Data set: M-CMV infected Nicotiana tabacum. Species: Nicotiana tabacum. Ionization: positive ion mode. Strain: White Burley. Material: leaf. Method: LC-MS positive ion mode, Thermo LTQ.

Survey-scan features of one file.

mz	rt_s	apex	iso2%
244.1	313	3.4e5	-
687.5	313	2.8e5	12
591.6	313	5.0e5	11
340.2	313	2.0e5	-
654.3	313	2.1e6	8
659.5	313	1.3e6	8
96.1	313	8.6e5	-
324.4	315	1.1e7	4
323.5	315	2.8e6	-
346.4	315	1.7e6	5
647.4	315	1.4e6	12
669.4	315	6.9e5	-
646.4	315	6.3e5	-
322.5	315	2.8e5	-
377.4	315	1.8e5	-
330.2	315	4.3e5	-
335.4	315	2.1e5	-
310.2	315	6.0e5	-
293.3	315	4.2e5	-
315.3	315	3.0e5	-
309.5	315	1.9e5	-
856.6	315	1.9e5	-
296.3	315	1.6e5	-
701.5	316	3.4e5	12
696.3	316	1.9e5	17
729.5	316	1.3e5	-
235.3	316	1.3e5	-
340.2	316	1.2e6	-
345.5	316	3.1e5	-
356.3	316	2.9e5	-
360.0	318	9.2e5	-
95.5	318	1.7e5	-
706.9	318	1.3e5	-
365.3	318	3.8e5	9
287.3	319	5.0e5	-
327.4	319	2.2e5	-
743.5	319	1.2e5	-
579.1	319	1.3e6	-
573.5	319	1.2e6	-
312.0	319	9.6e5	-
277.3	319	8.0e5	-
296.0	319	7.0e5	-
317.4	319	4.5e5	-
294.2	319	4.4e5	-
594.9	319	1.9e5	-
572.2	319	1.9e5	-
311.1	319	1.6e5	-
589.7	319	1.5e5	-
279.1	320	6.0e6	2
293.3	320	1.2e6	-
301.3	320	1.1e6	-
295.3	320	5.2e5	-
572.7	320	4.7e5	-
509.5	320	3.5e5	8
315.3	320	2.4e5	-
574.8	320	2.3e5	-
587.6	320	1.2e5	-
271.3	320	2.6e5	-
324.2	320	2.6e5	-
289.2	321	2.9e5	-
288.3	321	1.5e5	-
319.4	323	2.1e5	-
310.3	323	1.7e5	-
314.1	323	1.2e5	-
699.6	324	9.2e5	10
694.3	324	6.8e5	-
295.2	324	8.1e5	-
317.4	324	1.9e5	-
289.3	325	8.5e6	3
635.2	325	5.4e6	10
329.3	325	2.8e6	3
271.4	325	2.7e6	3
634.4	325	1.3e6	-
559.6	325	8.6e5	16
303.3	325	6.1e5	-
577.5	325	5.8e5	5
932.4	325	5.0e5	-
717.5	325	2.4e5	14
576.7	325	1.8e5	-
205.3	325	1.3e5	-
306.2	325	6.8e5	-
324.1	325	4.7e6	3
323.5	325	7.4e5	-
695.4	325	2.2e5	-
304.2	326	1.7e6	-
518.4	326	1.6e5	-
286.7	326	1.6e5	-
309.3	326	1.6e5	-
297.2	326	2.3e5	-
801.8	327	1.5e5	-
907.7	327	2.9e5	20
937.8	327	7.7e5	18
298.3	327	2.3e5	-
314.1	327	2.0e5	-
701.7	328	1.4e5	-
717.7	328	2.2e5	-
323.4	329	5.2e5	-
532.2	329	5.1e5	-
537.5	329	3.9e5	5
322.1	329	3.4e5	-
635.3	329	5.5e6	9
289.3	329	5.2e6	3
306.1	329	2.5e6	2
271.3	329	2.2e6	3
329.4	329	1.8e6	3
324.0	329	8.7e5	4
634.6	329	8.3e5	-
559.6	329	8.0e5	7
303.3	329	3.3e5	-
629.3	329	1.6e5	-
305.5	329	5.8e5	-
794.4	329	4.3e5	14
829.7	330	1.5e5	24
745.7	331	9.1e5	15
799.8	331	4.6e5	-
520.4	331	3.2e5	-
740.4	331	2.5e5	15
393.3	331	1.5e5	-
542.5	331	1.3e5	-
654.2	331	3.8e5	8
379.1	331	2.4e5	-
324.1	332	4.8e5	-
723.7	332	1.4e5	18
370.3	332	3.9e5	-
847.8	332	1.7e5	-
414.4	332	1.7e5	-
375.4	332	1.6e5	-
458.4	332	1.3e5	11
769.8	333	5.8e5	11
520.6	333	3.5e5	-
758.6	333	1.8e5	-
542.5	333	1.3e5	-
764.4	333	2.7e5	-
352.4	333	1.4e5	-
347.0	333	1.3e5	-
172.2	333	1.3e5	-
677.6	334	3.6e5	-
316.2	334	2.8e5	-
672.3	334	2.2e5	-
320.2	335	3.7e5	-
325.4	335	2.4e5	-
885.8	336	1.7e5	-
801.7	336	1.3e5	-
289.2	336	2.4e5	-
329.4	336	2.3e5	-
271.3	336	1.4e5	-
843.8	336	1.2e5	-
544.5	337	2.6e5	-
717.7	337	1.6e5	-
332.3	337	1.6e5	-
871.8	337	1.3e6	16
86.8	337	8.1e5	-
90.9	337	3.5e5	-
880.4	337	2.1e5	27
259.3	337	2.1e5	-
122.8	337	2.0e5	-
327.3	337	1.8e5	-
351.5	337	1.6e5	-
346.2	337	1.4e5	-
518.5	337	2.8e6	4
496.6	337	1.2e6	7
721.7	337	2.4e5	-
893.7	337	2.0e5	27
871.1	337	1.4e5	-
829.7	337	1.3e5	-
372.2	338	5.3e5	8
377.4	338	3.4e5	-
991.7	338	1.5e5	-
959.8	339	5.9e5	21
954.4	339	1.7e5	22
743.7	339	1.6e5	-
372.3	340	5.7e5	-
377.4	340	3.3e5	-
444.3	340	2.1e5	-
272.3	340	1.4e5	-
536.2	340	2.5e5	-
537.2	340	1.3e5	-
412.3	341	3.8e5	6
699.7	341	1.7e5	-
96.0	342	2.6e5	-
785.8	342	2.6e5	19
256.4	343	1.5e6	2
829.7	343	4.4e5	21
278.4	343	2.9e5	-
511.4	343	1.8e5	-
601.5	343	1.4e5	21
306.1	344	7.9e5	3
271.3	344	3.7e5	15
289.3	344	3.4e5	-
357.4	344	2.9e5	-
612.3	344	2.4e5	-
317.3	344	2.3e5	-
334.1	344	1.9e5	-
975.8	345	2.5e5	19
827.7	345	1.6e5	-
630.5	345	1.8e5	-
282.4	346	1.3e6	3
635.6	346	3.6e5	6
304.4	346	2.5e5	-
299.2	346	2.0e5	-
564.4	346	1.3e5	-
634.2	346	5.8e5	-
683.0	346	6.8e6	7
348.2	346	6.5e6	3
353.4	346	3.0e6	4
681.9	346	7.2e5	-
331.3	346	2.9e5	-
421.1	346	1.3e5	-
700.5	347	3.4e5	-
777.9	347	1.5e5	-
228.3	348	2.5e5	-
374.3	349	2.2e5	-
379.5	349	1.2e5	11
524.6	349	2.6e5	-
548.3	350	2.1e5	13
756.7	350	1.6e5	17
228.3	351	1.5e5	-
408.2	351	1.4e5	-
771.7	351	1.3e5	-
782.7	352	2.0e5	-
813.7	352	9.0e5	14
809.3	352	1.3e5	-
440.3	352	1.3e5	-
775.8	353	1.2e5	-
811.8	356	3.9e5	-
551.5	356	3.2e5	10
599.4	356	2.6e5	-
568.6	356	1.7e5	18
680.3	357	2.0e5	21
679.7	357	1.6e5	-
701.6	357	1.3e5	-
663.6	358	2.9e5	24
815.9	358	1.5e5	28
284.4	358	1.2e6	3
939.9	358	5.0e5	23
306.3	358	4.2e5	-
589.3	358	2.6e5	11
381.5	358	2.1e5	-
376.2	358	1.9e5	-
567.3	358	1.6e5	-
939.8	359	4.0e5	29
934.4	359	1.2e5	-
797.8	360	9.5e5	15
391.2	360	7.3e5	7
792.4	360	7.3e5	18
791.8	360	1.7e5	-
413.4	360	1.5e5	13
770.4	361	2.6e5	-
775.8	361	3.4e5	-
388.2	361	1.2e5	-
739.1	362	1.1e7	5
737.0	362	1.7e5	-
376.2	362	6.4e6	4
381.5	362	2.7e6	3
375.6	362	1.3e6	-
359.3	362	4.2e5	5
714.4	362	1.4e5	-
796.4	364	2.1e5	-
801.8	364	1.2e6	-
593.6	365	2.2e5	10
951.8	365	1.4e5	-
417.5	366	6.9e5	-
828.1	366	1.4e5	-
409.0	366	1.4e5	-
805.1	367	3.3e7	-
395.3	367	2.4e7	4
811.2	367	1.6e7	17
810.4	367	3.3e6	-
410.9	367	8.7e5	-
409.7	367	2.5e5	-
620.9	367	1.3e5	-
410.0	367	3.2e5	-
408.6	367	1.5e5	-
714.5	367	1.4e5	-
808.1	368	2.0e6	-
394.7	368	2.0e6	-
411.8	368	1.9e6	-
826.3	368	2.4e5	-
589.5	369	2.0e5	19
610.4	369	1.4e5	-
608.5	370	4.0e5	-
634.5	372	1.8e5	21
791.8	372	1.3e5	19
700.5	373	1.5e5	-
931.8	373	3.6e5	20
409.3	373	3.4e5	-
926.4	373	3.0e5	23
160.9	375	1.3e5	-
764.4	375	1.9e5	27
681.7	376	1.2e5	-
637.7	377	1.4e5	-
95.7	378	2.1e5	-
880.3	378	1.4e5	-
86.9	378	1.7e5	-
96.0	381	7.0e5	-
96.7	383	2.9e6	1
195.8	385	3.2e5	-
96.1	389	5.9e5	-
198.0	389	1.3e5	-
96.1	403	1.9e5	-
